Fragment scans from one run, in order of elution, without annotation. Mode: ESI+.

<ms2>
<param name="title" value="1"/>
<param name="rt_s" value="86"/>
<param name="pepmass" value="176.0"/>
<mz>90.5 98.0 99.5 101.0 107.0 107.5 108.5 116.0 116.5 118.0 129.5 136.9 137.0 137.1 138.0 146.0 147.0 155.5</mz>
<intensity>0.34 0.74 0.14 0.34 1.00 0.09 0.18 0.34 0.10 0.09 0.09 0.09 0.37 0.10 0.16 0.36 0.14 0.10</intensity>
</ms2>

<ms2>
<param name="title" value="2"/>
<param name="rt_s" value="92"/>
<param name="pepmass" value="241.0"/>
<mz>99.2 128.1 130.0 149.9 154.3 157.2 162.1 163.0 163.0 164.0 165.0 180.0 181.0 196.1 219.9 223.2 239.1 241.0</mz>
<intensity>0.07 0.07 0.06 0.06 0.07 0.06 0.08 1.00 0.06 0.07 0.23 0.08 0.26 0.06 0.06 0.06 0.07 0.07</intensity>
</ms2>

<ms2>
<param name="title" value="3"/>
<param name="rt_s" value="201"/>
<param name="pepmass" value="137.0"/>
<mz>88.5 90.5 91.5 98.0 99.0 99.5 106.5 107.0 107.5 108.0 108.5 113.3 116.0 117.5 118.5 128.5 135.0 137.1</mz>
<intensity>0.12 0.35 0.10 1.00 0.15 0.17 0.12 0.70 0.17 0.09 0.21 0.11 0.64 0.10 0.10 0.09 0.12 0.12</intensity>
</ms2>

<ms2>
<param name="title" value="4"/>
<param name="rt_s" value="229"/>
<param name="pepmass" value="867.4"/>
<mz>135.0 256.2 320.8 330.9 339.1 382.1 394.9 415.3 437.2 453.2 454.2 455.2 456.2 456.2 468.7 574.1 805.3 867.5</mz>
<intensity>0.06 0.05 0.05 0.04 0.05 0.05 0.05 0.06 0.06 1.00 0.25 0.26 0.05 0.04 0.04 0.04 0.05 0.05</intensity>
</ms2>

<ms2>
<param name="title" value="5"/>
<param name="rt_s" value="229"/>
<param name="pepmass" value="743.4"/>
<mz>223.2 228.0 275.1 329.2 351.0 382.6 433.3 437.2 438.2 439.2 453.2 460.2 485.8 492.5 498.0 501.2 558.8 579.7</mz>
<intensity>0.07 0.05 0.06 0.06 0.08 0.05 0.06 1.00 0.20 0.15 0.06 0.07 0.06 0.05 0.06 0.05 0.06 0.06</intensity>
</ms2>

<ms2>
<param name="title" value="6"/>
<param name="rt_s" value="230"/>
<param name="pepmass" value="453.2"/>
<mz>137.0 161.1 235.2 280.2 284.9 294.9 301.5 302.1 316.1 333.2 341.2 372.2 389.7 391.7 451.2 451.3 453.1 453.2</mz>
<intensity>0.04 0.04 0.05 0.04 0.04 0.05 0.04 0.04 0.04 0.04 0.04 0.04 0.04 0.04 0.04 0.04 0.05 1.00</intensity>
</ms2>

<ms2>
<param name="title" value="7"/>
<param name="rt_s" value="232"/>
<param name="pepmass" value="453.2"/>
<mz>147.5 183.1 201.2 239.2 269.0 288.9 329.1 329.1 341.3 363.0 375.2 377.2 382.2 389.1 421.1 451.2 453.2 453.3</mz>
<intensity>0.05 0.05 0.04 0.04 0.04 0.04 0.04 0.04 0.04 0.04 0.04 0.04 0.06 0.04 0.04 0.05 1.00 0.04</intensity>
</ms2>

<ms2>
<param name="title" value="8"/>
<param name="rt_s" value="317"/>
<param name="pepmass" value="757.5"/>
<mz>220.9 288.9 331.2 340.3 375.0 430.3 441.3 458.8 499.0 527.0 556.1 590.5 641.1 645.3 676.7 679.4 753.5 757.5</mz>
<intensity>0.06 0.05 0.05 0.06 0.05 0.05 0.05 0.05 0.05 0.05 0.06 0.07 0.05 0.06 0.06 0.05 0.10 1.00</intensity>
</ms2>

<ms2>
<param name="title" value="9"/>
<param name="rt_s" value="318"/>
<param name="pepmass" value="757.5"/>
<mz>137.0 159.0 219.2 233.2 293.2 293.2 343.2 378.2 438.9 477.8 529.8 547.7 579.1 656.3 673.7 685.1 754.5 757.5</mz>
<intensity>0.07 0.09 0.06 0.08 0.07 0.05 0.06 0.07 0.07 0.06 0.07 0.06 0.06 0.06 0.08 0.06 0.08 1.00</intensity>
</ms2>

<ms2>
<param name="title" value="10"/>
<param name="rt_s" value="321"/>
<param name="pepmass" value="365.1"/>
<mz>102.6 117.1 231.1 245.4 248.9 289.2 292.0 296.0 306.9 314.1 321.1 331.4 342.0 348.1 363.2 365.1 365.1 365.2</mz>
<intensity>0.06 0.06 0.07 0.07 0.07 0.10 0.06 0.08 0.07 0.08 0.07 0.06 0.06 0.06 0.07 0.06 1.00 0.06</intensity>
</ms2>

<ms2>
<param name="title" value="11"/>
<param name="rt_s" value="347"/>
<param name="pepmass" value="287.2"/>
<mz>57.0 80.1 96.5 111.9 117.1 125.3 137.1 167.9 215.1 231.0 244.8 255.0 277.1 284.6 285.3 287.2 287.3 287.3</mz>
<intensity>0.04 0.03 0.03 0.03 0.03 0.04 0.03 0.04 0.04 0.04 0.03 0.05 0.03 0.04 0.04 1.00 0.03 0.06</intensity>
</ms2>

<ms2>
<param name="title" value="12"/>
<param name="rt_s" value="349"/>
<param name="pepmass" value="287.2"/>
<mz>106.1 137.5 159.1 186.9 193.2 197.1 203.2 208.5 222.9 264.2 269.2 269.3 270.1 271.2 285.3 287.2 287.2 287.3</mz>
<intensity>0.04 0.03 0.03 0.03 0.03 0.03 0.03 0.03 0.03 0.03 0.03 0.03 0.03 0.03 0.06 0.03 1.00 0.08</intensity>
</ms2>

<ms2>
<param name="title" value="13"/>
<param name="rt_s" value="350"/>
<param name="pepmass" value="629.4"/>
<mz>223.1 235.1 286.9 287.2 288.2 288.2 289.2 307.0 357.2 365.1 366.1 367.1 406.9 466.2 492.2 528.1 540.1 589.0</mz>
<intensity>0.06 0.05 0.05 0.20 0.08 0.05 0.05 0.05 0.05 1.00 0.24 0.06 0.04 0.05 0.05 0.06 0.05 0.05</intensity>
</ms2>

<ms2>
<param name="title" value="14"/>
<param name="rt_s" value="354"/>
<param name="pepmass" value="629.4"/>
<mz>220.9 287.2 311.3 348.2 362.0 365.1 366.1 417.5 424.9 471.8 474.8 494.1 507.8 511.2 525.3 531.7 538.3 547.2</mz>
<intensity>0.07 0.38 0.07 0.06 0.06 1.00 0.16 0.06 0.14 0.07 0.06 0.06 0.07 0.07 0.10 0.08 0.06 0.06</intensity>
</ms2>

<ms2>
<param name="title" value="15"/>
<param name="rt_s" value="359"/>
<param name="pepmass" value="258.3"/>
<mz>61.3 63.8 94.8 131.9 155.2 181.0 198.0 198.1 215.1 216.1 226.1 234.9 236.6 241.3 256.3 256.3 258.1 258.3</mz>
<intensity>0.06 0.06 0.07 0.08 0.06 0.06 0.05 0.07 0.06 0.06 0.05 0.06 0.07 0.06 0.06 0.18 0.08 1.00</intensity>
</ms2>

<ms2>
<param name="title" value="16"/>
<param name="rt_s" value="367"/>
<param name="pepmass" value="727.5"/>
<mz>139.1 159.0 188.1 225.9 245.1 246.1 247.1 293.1 305.2 335.1 367.2 367.3 377.5 416.8 604.9 649.0 661.1 727.5</mz>
<intensity>0.06 0.07 0.05 0.06 0.04 0.05 0.05 0.06 0.05 0.06 0.05 0.05 0.07 0.05 0.04 0.06 0.06 1.00</intensity>
</ms2>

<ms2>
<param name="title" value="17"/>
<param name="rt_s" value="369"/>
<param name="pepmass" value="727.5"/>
<mz>159.0 169.1 189.0 200.0 210.1 227.1 271.2 277.1 347.6 363.9 449.3 557.7 573.3 633.4 682.5 724.5 727.2 727.5</mz>
<intensity>0.05 0.05 0.04 0.04 0.04 0.04 0.04 0.04 0.05 0.04 0.04 0.04 0.05 0.04 0.04 0.04 0.04 1.00</intensity>
</ms2>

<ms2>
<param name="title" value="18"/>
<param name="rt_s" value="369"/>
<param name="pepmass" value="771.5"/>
<mz>74.3 144.1 214.9 227.0 325.2 333.2 340.0 366.9 393.1 395.3 445.3 474.8 488.0 667.8 694.1 726.7 730.0 771.5</mz>
<intensity>0.06 0.05 0.04 0.05 0.05 0.05 0.05 0.05 0.05 0.05 0.05 0.04 0.04 0.04 0.05 0.04 0.06 1.00</intensity>
</ms2>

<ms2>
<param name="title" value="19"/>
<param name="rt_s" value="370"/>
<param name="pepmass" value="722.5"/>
<mz>177.1 355.8 357.2 371.2 373.9 409.2 419.2 440.3 513.3 628.7 662.0 707.9 718.4 719.3 720.2 720.3 722.5 722.6</mz>
<intensity>0.35 0.28 0.30 0.33 0.37 0.32 0.31 0.48 0.28 0.33 0.29 0.29 0.30 0.32 0.33 0.44 1.00 0.28</intensity>
</ms2>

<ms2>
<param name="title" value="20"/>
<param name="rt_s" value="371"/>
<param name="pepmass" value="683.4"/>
<mz>163.5 249.1 282.9 350.9 355.2 372.2 379.3 397.3 425.2 455.3 500.3 538.2 556.8 627.2 628.7 681.7 683.3 683.4</mz>
<intensity>0.03 0.03 0.03 0.03 0.03 0.02 0.03 0.04 0.03 0.03 0.03 0.03 0.02 0.03 0.03 0.03 0.03 1.00</intensity>
</ms2>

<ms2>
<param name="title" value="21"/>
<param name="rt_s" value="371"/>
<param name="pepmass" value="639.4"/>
<mz>127.0 199.1 235.1 287.2 292.0 297.1 306.2 327.1 361.2 361.3 376.2 392.9 415.3 429.2 456.2 459.3 553.3 639.4</mz>
<intensity>0.06 0.05 0.04 0.04 0.04 0.04 0.04 0.04 0.04 0.05 0.04 0.04 0.04 0.05 0.06 0.04 0.08 1.00</intensity>
</ms2>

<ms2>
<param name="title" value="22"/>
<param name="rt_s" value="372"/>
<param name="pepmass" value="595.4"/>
<mz>50.9 156.1 235.1 235.1 240.8 280.9 331.2 371.2 382.1 401.2 461.4 474.2 487.1 509.3 571.1 592.4 595.4 595.5</mz>
<intensity>0.07 0.10 0.09 0.07 0.06 0.07 0.07 0.07 0.07 0.07 0.07 0.06 0.06 0.08 0.07 0.08 1.00 0.07</intensity>
</ms2>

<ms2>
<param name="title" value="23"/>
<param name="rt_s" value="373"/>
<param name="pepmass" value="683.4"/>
<mz>165.0 220.9 248.2 365.2 377.2 400.2 404.0 418.9 463.3 506.1 507.1 587.1 595.8 597.3 609.2 642.3 683.4 683.6</mz>
<intensity>0.02 0.02 0.03 0.02 0.02 0.02 0.03 0.02 0.03 0.02 0.02 0.03 0.05 0.02 0.02 0.02 1.00 0.02</intensity>
</ms2>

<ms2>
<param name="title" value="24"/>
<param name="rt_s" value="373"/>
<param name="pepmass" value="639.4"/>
<mz>110.0 185.1 215.1 221.2 243.1 250.6 268.1 279.1 291.1 293.5 359.2 365.1 456.2 490.7 522.9 553.3 554.3 639.4</mz>
<intensity>0.03 0.03 0.03 0.03 0.03 0.03 0.04 0.03 0.04 0.03 0.03 0.04 0.03 0.04 0.03 0.04 0.03 1.00</intensity>
</ms2>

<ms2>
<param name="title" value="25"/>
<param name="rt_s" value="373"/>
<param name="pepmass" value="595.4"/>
<mz>172.1 181.1 184.1 200.1 302.1 315.2 337.1 351.2 369.1 449.2 452.4 469.2 483.8 509.3 524.1 568.3 593.4 595.4</mz>
<intensity>0.08 0.07 0.08 0.07 0.13 0.08 0.07 0.07 0.08 0.07 0.07 0.09 0.08 0.08 0.07 0.08 0.08 1.00</intensity>
</ms2>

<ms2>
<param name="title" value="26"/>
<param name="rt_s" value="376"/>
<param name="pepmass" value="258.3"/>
<mz>127.1 142.0 146.0 148.6 168.0 170.0 177.0 183.1 196.0 197.1 202.1 217.1 226.1 246.1 256.3 256.3 258.2 258.3</mz>
<intensity>0.08 0.07 0.08 0.09 0.08 0.07 0.07 0.08 0.09 0.07 0.08 0.07 0.09 0.10 0.12 0.16 0.07 1.00</intensity>
</ms2>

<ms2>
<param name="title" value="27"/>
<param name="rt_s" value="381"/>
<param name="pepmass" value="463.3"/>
<mz>79.1 134.1 136.1 142.1 156.1 167.1 189.1 192.2 242.3 269.0 308.7 324.7 337.2 338.2 345.1 385.3 438.9 463.3</mz>
<intensity>0.04 0.04 0.04 0.06 0.05 0.04 0.05 0.04 0.05 0.05 0.05 0.04 0.07 0.05 0.04 0.04 0.04 1.00</intensity>
</ms2>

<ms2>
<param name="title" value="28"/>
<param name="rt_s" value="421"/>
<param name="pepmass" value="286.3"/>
<mz>47.8 51.8 63.1 68.9 82.3 113.1 121.1 127.2 169.2 177.4 233.1 241.1 253.9 255.0 269.3 284.3 286.1 286.3</mz>
<intensity>0.03 0.03 0.02 0.03 0.02 0.02 0.02 0.03 0.03 0.03 0.02 0.02 0.03 0.03 0.03 0.15 0.02 1.00</intensity>
</ms2>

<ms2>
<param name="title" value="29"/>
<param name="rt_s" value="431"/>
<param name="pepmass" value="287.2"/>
<mz>137.1 154.6 161.0 176.9 180.4 192.0 202.4 212.7 220.9 237.3 244.1 247.9 275.1 278.2 284.3 285.1 287.2 287.3</mz>
<intensity>0.07 0.05 0.05 0.06 0.06 0.05 0.06 0.05 0.09 0.05 0.05 0.05 0.06 0.07 0.10 0.05 1.00 0.47</intensity>
</ms2>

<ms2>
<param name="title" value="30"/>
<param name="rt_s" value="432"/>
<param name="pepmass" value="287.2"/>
<mz>85.9 113.5 121.1 189.8 196.0 213.1 217.1 220.9 236.2 245.0 248.4 265.2 269.3 269.7 272.1 285.2 287.2 287.3</mz>
<intensity>0.04 0.04 0.03 0.03 0.04 0.04 0.03 0.03 0.04 0.03 0.03 0.04 0.04 0.03 0.04 0.03 1.00 0.32</intensity>
</ms2>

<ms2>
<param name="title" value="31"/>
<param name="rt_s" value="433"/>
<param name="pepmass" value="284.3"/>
<mz>113.1 115.1 125.1 138.4 145.0 167.1 203.1 206.1 207.1 234.6 239.1 243.2 248.2 262.2 265.2 267.2 284.3 284.3</mz>
<intensity>0.64 0.56 0.57 0.57 0.66 0.53 0.66 0.67 0.66 0.60 0.53 0.90 0.54 0.63 0.66 0.56 0.54 1.00</intensity>
</ms2>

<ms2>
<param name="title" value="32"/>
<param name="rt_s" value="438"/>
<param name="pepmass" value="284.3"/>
<mz>102.1 130.9 131.1 141.0 193.2 197.2 203.1 208.6 229.2 240.2 245.0 249.2 259.4 259.6 266.1 266.2 268.3 284.3</mz>
<intensity>0.23 0.24 0.23 0.25 0.27 0.33 0.24 0.23 0.25 0.23 0.24 0.23 0.23 0.33 0.30 0.28 0.21 1.00</intensity>
</ms2>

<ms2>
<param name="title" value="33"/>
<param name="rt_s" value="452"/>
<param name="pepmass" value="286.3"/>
<mz>49.4 159.0 159.1 175.0 201.1 218.1 220.9 225.2 234.2 246.2 252.1 261.2 264.6 268.3 284.3 284.4 286.2 286.3</mz>
<intensity>0.05 0.05 0.05 0.06 0.09 0.06 0.05 0.06 0.05 0.06 0.05 0.05 0.05 0.14 0.06 0.06 0.06 1.00</intensity>
</ms2>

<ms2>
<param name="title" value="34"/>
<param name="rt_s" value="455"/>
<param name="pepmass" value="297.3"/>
<mz>51.2 95.1 137.1 155.1 156.9 199.2 214.9 219.1 220.9 227.0 233.1 246.7 255.6 256.2 257.1 261.3 279.3 297.3</mz>
<intensity>0.10 0.09 0.10 0.10 0.11 0.14 0.12 0.09 0.13 0.09 0.11 0.10 0.10 0.09 0.11 0.15 0.41 1.00</intensity>
</ms2>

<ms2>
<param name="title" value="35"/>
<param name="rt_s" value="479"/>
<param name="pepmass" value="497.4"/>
<mz>123.1 227.0 283.2 294.9 315.1 367.2 389.3 430.4 446.7 473.7 480.4 494.2 494.3 494.6 495.2 495.6 497.3 497.4</mz>
<intensity>0.11 0.23 0.08 0.09 0.09 0.10 0.08 0.08 0.08 0.14 0.09 0.09 0.11 0.64 0.13 0.48 0.12 1.00</intensity>
</ms2>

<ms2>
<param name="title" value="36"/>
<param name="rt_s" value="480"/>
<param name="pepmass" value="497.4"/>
<mz>130.0 139.3 191.0 227.0 236.5 262.6 267.2 289.2 362.9 397.3 453.0 471.8 494.6 495.2 495.3 495.3 495.6 497.4</mz>
<intensity>0.07 0.08 0.08 0.09 0.08 0.08 0.08 0.08 0.09 0.09 0.08 0.10 0.58 0.09 0.11 0.10 0.47 1.00</intensity>
</ms2>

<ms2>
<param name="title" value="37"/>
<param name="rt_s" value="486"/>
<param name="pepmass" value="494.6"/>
<mz>181.1 202.2 220.9 259.1 273.1 288.9 305.2 321.1 362.3 363.2 379.3 396.4 397.3 419.3 423.4 427.3 465.2 494.6</mz>
<intensity>0.08 0.08 0.13 0.10 0.08 0.08 0.08 0.09 0.09 0.10 0.08 0.10 0.16 0.17 0.09 0.10 0.09 1.00</intensity>
</ms2>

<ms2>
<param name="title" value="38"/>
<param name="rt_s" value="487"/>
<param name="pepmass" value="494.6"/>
<mz>114.5 135.1 240.9 252.2 273.0 277.1 288.9 291.2 303.2 337.0 384.2 388.8 399.3 439.4 491.3 492.3 494.3 494.6</mz>
<intensity>0.08 0.06 0.06 0.06 0.07 0.06 0.11 0.06 0.06 0.06 0.07 0.07 0.06 0.10 0.06 0.06 0.06 1.00</intensity>
</ms2>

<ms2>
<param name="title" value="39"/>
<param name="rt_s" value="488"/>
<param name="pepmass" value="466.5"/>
<mz>95.1 129.0 150.1 194.1 219.1 262.9 306.2 330.8 335.1 353.3 354.3 385.3 406.4 436.9 459.3 463.3 464.3 466.5</mz>
<intensity>0.09 0.06 0.07 0.06 0.07 0.07 0.07 0.06 0.07 0.07 0.06 0.06 0.08 0.09 0.07 0.15 0.07 1.00</intensity>
</ms2>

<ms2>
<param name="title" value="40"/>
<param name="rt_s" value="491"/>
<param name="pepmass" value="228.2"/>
<mz>68.5 84.2 100.9 120.1 128.0 139.1 145.9 170.0 176.1 185.1 187.0 188.1 194.7 195.2 203.1 222.2 228.1 228.2</mz>
<intensity>0.06 0.07 0.06 0.07 0.06 0.07 0.11 0.06 0.07 0.08 0.14 0.07 0.07 0.07 0.08 0.06 0.07 1.00</intensity>
</ms2>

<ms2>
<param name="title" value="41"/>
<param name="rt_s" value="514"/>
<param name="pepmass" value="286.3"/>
<mz>109.1 131.8 156.9 159.0 208.1 220.9 225.2 226.4 234.2 242.2 243.2 243.9 264.1 264.7 271.2 284.3 286.2 286.3</mz>
<intensity>0.07 0.05 0.05 0.06 0.06 0.07 0.05 0.06 0.06 0.06 0.05 0.07 0.05 0.07 0.05 0.13 0.06 1.00</intensity>
</ms2>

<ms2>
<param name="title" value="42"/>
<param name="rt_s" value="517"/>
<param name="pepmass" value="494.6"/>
<mz>135.1 191.1 221.9 227.0 255.2 279.2 288.9 343.8 357.1 379.3 407.8 434.3 471.6 477.3 491.4 494.3 494.6 494.6</mz>
<intensity>0.04 0.05 0.04 0.06 0.04 0.04 0.09 0.04 0.04 0.06 0.05 0.05 0.06 0.05 0.04 0.04 1.00 0.05</intensity>
</ms2>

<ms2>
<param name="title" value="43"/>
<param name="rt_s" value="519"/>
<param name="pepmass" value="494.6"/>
<mz>95.1 115.6 219.5 243.1 270.3 288.9 329.2 343.3 353.2 379.3 395.3 396.3 423.3 459.3 491.3 494.3 494.4 494.6</mz>
<intensity>0.03 0.03 0.04 0.03 0.03 0.04 0.03 0.04 0.04 0.03 0.04 0.03 0.03 0.03 0.04 0.05 0.03 1.00</intensity>
</ms2>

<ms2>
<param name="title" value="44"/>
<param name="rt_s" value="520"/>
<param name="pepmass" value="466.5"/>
<mz>101.6 211.2 268.0 269.9 270.3 389.3 401.4 429.1 463.2 463.3 463.3 463.8 464.3 464.3 466.3 466.4 466.5 466.8</mz>
<intensity>0.04 0.06 0.05 0.05 0.05 0.05 0.06 0.05 0.05 0.06 0.05 0.05 0.07 0.05 0.17 0.06 1.00 0.05</intensity>
</ms2>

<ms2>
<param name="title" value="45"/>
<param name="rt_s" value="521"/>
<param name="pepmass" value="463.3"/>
<mz>119.2 135.1 175.1 219.1 242.3 260.9 266.4 329.2 335.2 335.9 341.3 392.9 407.4 425.3 461.3 461.4 463.3 463.4</mz>
<intensity>0.69 0.55 0.54 0.60 0.54 0.53 0.53 0.58 0.55 0.61 0.58 0.57 0.60 0.57 0.57 0.54 0.80 1.00</intensity>
</ms2>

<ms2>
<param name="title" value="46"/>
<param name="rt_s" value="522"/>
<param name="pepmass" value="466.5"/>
<mz>127.0 130.0 242.3 255.6 356.1 356.2 399.2 400.2 401.1 422.7 451.4 463.2 463.3 463.3 464.4 466.3 466.5 466.8</mz>
<intensity>0.05 0.06 0.04 0.05 0.05 0.05 0.04 0.07 0.04 0.05 0.05 0.04 0.10 0.07 0.04 0.10 1.00 0.05</intensity>
</ms2>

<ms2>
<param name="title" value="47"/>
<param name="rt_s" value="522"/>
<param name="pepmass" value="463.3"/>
<mz>176.0 205.1 270.3 300.9 326.9 343.2 350.3 359.4 393.2 400.2 421.1 434.9 441.3 461.4 461.7 463.2 463.3</mz>
<intensity>0.73 0.81 0.66 0.81 0.49 0.61 0.61 0.68 0.75 0.59 0.75 0.66 1.00 0.66 0.78 0.56 0.92</intensity>
</ms2>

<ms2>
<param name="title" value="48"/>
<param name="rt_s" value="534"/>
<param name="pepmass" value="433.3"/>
<mz>122.1 159.0 184.9 195.1 211.1 227.0 245.1 273.2 303.2 311.3 333.2 369.2 373.3 430.3 431.3 433.2 433.3 433.3</mz>
<intensity>0.12 0.11 0.08 0.11 0.10 0.80 0.09 0.16 0.10 0.08 0.10 0.16 0.09 0.18 1.00 0.10 0.08 0.66</intensity>
</ms2>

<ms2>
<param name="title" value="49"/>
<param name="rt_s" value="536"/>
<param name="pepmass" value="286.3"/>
<mz>84.2 123.1 142.1 170.3 170.6 184.9 187.1 210.6 219.5 220.9 254.7 261.8 267.2 268.3 271.1 284.3 284.3 286.3</mz>
<intensity>0.05 0.06 0.05 0.05 0.07 0.05 0.07 0.05 0.06 0.06 0.07 0.06 0.06 0.06 0.06 0.56 0.07 1.00</intensity>
</ms2>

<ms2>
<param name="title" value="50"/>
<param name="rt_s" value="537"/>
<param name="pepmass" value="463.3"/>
<mz>159.0 205.2 221.1 242.3 245.0 331.2 337.2 359.3 381.7 412.3 419.4 443.1 443.3 443.3 460.3 461.3 463.3 463.3</mz>
<intensity>0.42 0.53 0.48 0.44 0.47 0.40 0.44 0.40 0.38 0.42 0.37 0.46 0.39 0.39 0.41 0.39 0.36 1.00</intensity>
</ms2>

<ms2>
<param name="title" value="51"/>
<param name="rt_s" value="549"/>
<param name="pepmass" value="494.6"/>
<mz>66.4 99.1 99.5 125.0 128.1 159.0 185.1 226.9 230.7 233.1 242.9 288.9 381.3 394.2 405.2 457.5 492.0 494.6</mz>
<intensity>0.02 0.03 0.02 0.02 0.03 0.03 0.03 0.04 0.03 0.02 0.03 0.04 0.02 0.02 0.03 0.03 0.02 1.00</intensity>
</ms2>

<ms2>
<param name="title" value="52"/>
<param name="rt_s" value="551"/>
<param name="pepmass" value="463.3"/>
<mz>88.6 168.1 185.1 197.0 229.2 242.3 253.0 257.9 310.2 320.9 339.1 384.2 384.5 421.3 431.9 447.3 463.3 463.3</mz>
<intensity>0.37 0.32 0.46 0.39 0.43 0.34 0.32 0.35 0.32 0.33 0.45 0.37 0.41 0.34 0.34 0.33 0.69 1.00</intensity>
</ms2>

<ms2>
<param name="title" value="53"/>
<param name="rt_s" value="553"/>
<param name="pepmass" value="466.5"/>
<mz>104.9 240.3 242.3 290.9 303.2 327.9 330.9 411.2 412.1 416.4 449.3 463.3 463.4 463.8 464.4 466.3 466.4 466.5</mz>
<intensity>0.04 0.04 0.05 0.05 0.04 0.04 0.04 0.04 0.05 0.04 0.04 0.04 0.05 0.05 0.04 0.05 0.05 1.00</intensity>
</ms2>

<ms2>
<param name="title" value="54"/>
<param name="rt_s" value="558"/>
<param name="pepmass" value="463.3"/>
<mz>71.1 131.1 168.1 176.0 198.0 203.2 207.0 242.3 256.2 377.2 403.5 410.4 421.3 421.7 461.3 461.4 463.2 463.3</mz>
<intensity>0.33 0.32 0.22 0.26 0.28 0.22 0.24 0.23 0.34 0.24 0.22 0.23 0.27 0.22 0.26 0.30 0.33 1.00</intensity>
</ms2>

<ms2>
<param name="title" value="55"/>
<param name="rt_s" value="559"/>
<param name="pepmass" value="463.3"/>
<mz>137.0 142.0 142.9 162.9 174.9 183.6 227.0 330.1 336.2 385.3 401.3 407.5 422.1 430.2 443.2 444.1 461.3 463.3</mz>
<intensity>0.29 0.31 0.30 0.36 0.30 0.37 0.33 0.48 0.31 0.39 0.32 0.32 0.37 0.33 0.37 0.32 0.44 1.00</intensity>
</ms2>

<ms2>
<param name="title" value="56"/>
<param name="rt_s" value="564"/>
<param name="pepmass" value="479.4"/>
<mz>195.1 211.0 221.1 287.1 287.2 328.0 330.2 354.9 357.3 399.3 414.3 415.3 420.2 462.3 466.0 470.3 477.3 479.4</mz>
<intensity>0.06 0.07 0.06 0.06 0.07 0.06 0.06 0.07 0.05 0.11 0.08 0.11 0.06 0.10 0.06 0.06 0.20 1.00</intensity>
</ms2>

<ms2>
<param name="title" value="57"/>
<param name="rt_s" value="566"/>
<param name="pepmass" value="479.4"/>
<mz>133.1 138.0 165.1 181.0 239.2 243.9 313.2 364.9 398.1 439.3 442.3 443.4 445.3 461.3 461.4 476.3 477.3 479.3</mz>
<intensity>0.08 0.05 0.05 0.06 0.06 0.07 0.05 0.06 0.06 0.06 0.07 0.05 0.06 0.07 0.06 0.06 0.07 1.00</intensity>
</ms2>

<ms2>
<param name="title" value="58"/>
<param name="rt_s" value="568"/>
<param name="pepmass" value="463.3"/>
<mz>165.1 181.1 227.0 242.3 283.9 295.2 349.8 375.8 381.8 389.1 399.3 407.3 409.9 422.2 435.3 463.2 463.3 463.3</mz>
<intensity>0.30 0.26 0.28 0.28 0.27 0.26 0.29 0.26 0.31 0.27 0.30 0.27 0.37 0.34 0.26 0.32 0.52 1.00</intensity>
</ms2>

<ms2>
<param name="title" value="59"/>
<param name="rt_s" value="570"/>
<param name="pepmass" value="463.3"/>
<mz>134.9 159.0 173.3 181.0 227.0 238.2 242.3 243.9 270.3 357.3 386.2 408.2 424.1 431.2 446.4 448.2 463.3 463.3</mz>
<intensity>0.31 0.24 0.23 0.22 0.30 0.27 0.26 0.30 0.28 0.28 0.24 0.24 0.25 0.26 0.31 0.23 0.76 1.00</intensity>
</ms2>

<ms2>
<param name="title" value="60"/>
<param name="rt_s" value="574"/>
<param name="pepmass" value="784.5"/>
<mz>172.1 218.9 227.0 252.9 300.2 328.9 378.8 430.9 509.6 523.9 609.5 646.8 695.5 696.5 767.5 768.5 782.4 784.5</mz>
<intensity>0.07 0.07 0.21 0.08 0.10 0.08 0.09 0.11 0.08 0.07 0.09 0.12 0.16 0.09 0.10 0.10 0.09 1.00</intensity>
</ms2>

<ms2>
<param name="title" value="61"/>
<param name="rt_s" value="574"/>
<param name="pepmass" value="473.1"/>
<mz>116.1 166.1 172.1 173.1 174.1 207.1 279.0 330.2 347.2 433.3 441.3 445.2 458.4 471.1 471.3 471.3 473.1 473.3</mz>
<intensity>0.09 0.11 0.28 0.14 0.09 0.11 0.11 0.09 0.08 0.10 0.11 0.09 0.09 1.00 0.13 0.13 0.69 0.12</intensity>
</ms2>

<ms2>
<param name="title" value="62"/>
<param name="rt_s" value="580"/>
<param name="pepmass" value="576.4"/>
<mz>193.2 221.1 239.2 241.2 307.3 355.2 363.0 376.9 381.2 383.8 437.2 494.3 498.7 540.4 573.4 573.9 574.4 576.4</mz>
<intensity>0.09 0.09 0.09 0.09 0.12 0.09 0.09 0.09 0.11 0.12 0.10 0.09 0.10 0.10 0.13 0.14 0.15 1.00</intensity>
</ms2>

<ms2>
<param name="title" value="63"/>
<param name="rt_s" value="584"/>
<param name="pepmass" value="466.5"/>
<mz>167.3 186.1 191.2 220.9 242.3 242.9 385.3 399.3 426.2 463.3 463.8 464.3 466.3 466.4 466.4 466.5 466.8 466.9</mz>
<intensity>0.02 0.02 0.02 0.02 0.02 0.02 0.02 0.03 0.01 0.02 0.04 0.02 0.03 0.05 0.01 1.00 0.02 0.02</intensity>
</ms2>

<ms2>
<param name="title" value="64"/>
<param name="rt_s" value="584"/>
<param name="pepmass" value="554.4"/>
<mz>161.1 164.9 270.3 302.2 352.9 398.9 401.3 416.3 492.7 542.4 543.4 543.9 544.4 551.8 551.9 552.3 554.4 554.4</mz>
<intensity>0.09 0.15 0.08 0.10 0.13 0.10 0.08 0.07 0.08 0.07 0.10 0.08 0.08 0.07 0.10 0.08 1.00 0.10</intensity>
</ms2>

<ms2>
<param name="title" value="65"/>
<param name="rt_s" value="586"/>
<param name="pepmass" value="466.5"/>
<mz>201.1 227.0 242.3 243.3 266.0 297.9 399.3 412.9 454.2 463.3 463.4 463.7 464.2 464.3 464.3 466.2 466.4 466.5</mz>
<intensity>0.02 0.03 0.03 0.04 0.05 0.02 0.03 0.03 0.02 0.04 0.03 0.02 0.02 0.02 0.05 0.02 0.07 1.00</intensity>
</ms2>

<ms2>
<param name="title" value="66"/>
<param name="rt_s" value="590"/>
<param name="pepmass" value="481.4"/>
<mz>181.0 195.1 228.3 307.4 335.2 352.2 365.3 381.3 381.3 409.7 421.1 454.4 464.5 478.3 479.4 481.3 481.4 481.6</mz>
<intensity>0.09 0.07 0.07 0.07 0.07 0.07 0.14 0.08 0.08 0.07 0.11 0.09 0.07 0.15 0.19 0.45 1.00 0.41</intensity>
</ms2>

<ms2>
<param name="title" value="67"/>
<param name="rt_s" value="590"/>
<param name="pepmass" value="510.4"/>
<mz>62.6 97.1 215.1 227.0 233.2 282.3 316.8 368.1 373.7 423.3 469.3 507.8 508.3 508.6 510.1 510.3 510.4 510.6</mz>
<intensity>0.08 0.09 0.07 0.08 0.08 0.08 0.09 0.07 0.07 0.07 0.07 0.07 0.13 1.00 0.08 0.41 0.08 0.37</intensity>
</ms2>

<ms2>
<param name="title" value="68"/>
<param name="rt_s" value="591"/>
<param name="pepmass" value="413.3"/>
<mz>101.1 143.1 147.1 153.0 173.1 299.2 313.2 317.2 342.3 354.2 371.2 372.2 410.5 410.5 411.1 411.3 411.5 413.3</mz>
<intensity>0.04 0.04 0.04 0.04 0.04 0.07 0.04 0.04 0.04 0.05 0.06 0.04 0.24 0.04 0.04 0.04 0.05 1.00</intensity>
</ms2>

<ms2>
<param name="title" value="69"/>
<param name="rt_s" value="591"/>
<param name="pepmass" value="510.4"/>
<mz>146.1 155.2 188.1 220.9 226.9 285.3 306.9 327.2 373.7 460.4 492.6 499.3 507.3 507.3 508.2 508.6 510.3 510.6</mz>
<intensity>0.08 0.07 0.07 0.07 0.07 0.07 0.07 0.07 0.07 0.07 0.13 0.12 0.11 0.17 0.10 1.00 0.49 0.40</intensity>
</ms2>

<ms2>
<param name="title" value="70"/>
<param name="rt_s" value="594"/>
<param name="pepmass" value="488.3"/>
<mz>119.1 138.7 142.9 144.9 188.6 216.9 217.9 258.1 276.1 307.9 332.2 346.2 386.3 406.2 477.3 485.4 485.4 488.3</mz>
<intensity>0.08 0.08 0.12 0.11 0.12 0.08 0.09 0.09 0.09 0.09 0.08 0.08 0.10 0.08 0.10 0.12 0.10 1.00</intensity>
</ms2>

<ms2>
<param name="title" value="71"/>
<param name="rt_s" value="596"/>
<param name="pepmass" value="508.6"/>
<mz>51.7 144.6 201.0 228.6 264.2 270.3 306.9 371.2 372.2 437.8 441.3 496.1 505.8 506.3 506.5 508.3 508.6 508.8</mz>
<intensity>0.11 0.14 0.12 0.12 0.12 0.10 0.16 0.12 0.11 0.11 0.13 0.11 0.12 0.13 0.11 0.14 1.00 0.14</intensity>
</ms2>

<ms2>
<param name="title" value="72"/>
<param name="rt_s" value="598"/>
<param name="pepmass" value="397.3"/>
<mz>159.0 173.1 184.9 192.1 319.8 328.2 333.2 347.2 357.1 359.2 394.3 394.7 395.2 395.3 395.3 397.2 397.3 397.4</mz>
<intensity>0.04 0.05 0.05 0.06 0.05 0.04 0.04 0.05 0.05 0.04 0.04 0.05 0.05 0.04 0.06 0.05 1.00 0.05</intensity>
</ms2>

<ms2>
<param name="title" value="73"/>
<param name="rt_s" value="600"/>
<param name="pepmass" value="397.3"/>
<mz>131.1 135.1 168.1 177.2 194.9 248.3 262.9 298.1 318.6 356.2 358.2 395.2 395.3 395.6 397.0 397.1 397.2 397.3</mz>
<intensity>0.03 0.03 0.03 0.03 0.03 0.03 0.03 0.03 0.03 0.03 0.04 0.03 0.03 0.03 0.03 0.03 0.03 1.00</intensity>
</ms2>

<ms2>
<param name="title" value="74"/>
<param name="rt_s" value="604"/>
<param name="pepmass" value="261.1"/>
<mz>50.3 100.4 121.1 122.4 133.1 155.0 165.0 169.0 202.1 209.0 240.2 259.1 259.2 259.3 261.1 261.2</mz>
<intensity>0.06 0.06 0.07 0.09 0.07 0.08 0.07 0.06 0.06 0.06 0.08 0.10 0.05 0.13 1.00 0.09</intensity>
</ms2>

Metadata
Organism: Cyanobacteria
Acquired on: maXis
Preparation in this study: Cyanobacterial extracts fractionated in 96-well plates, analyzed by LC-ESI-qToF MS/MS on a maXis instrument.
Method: LC-ESI-qToF MS/MS, maXis
Dataset: Cyanobacteria
Repository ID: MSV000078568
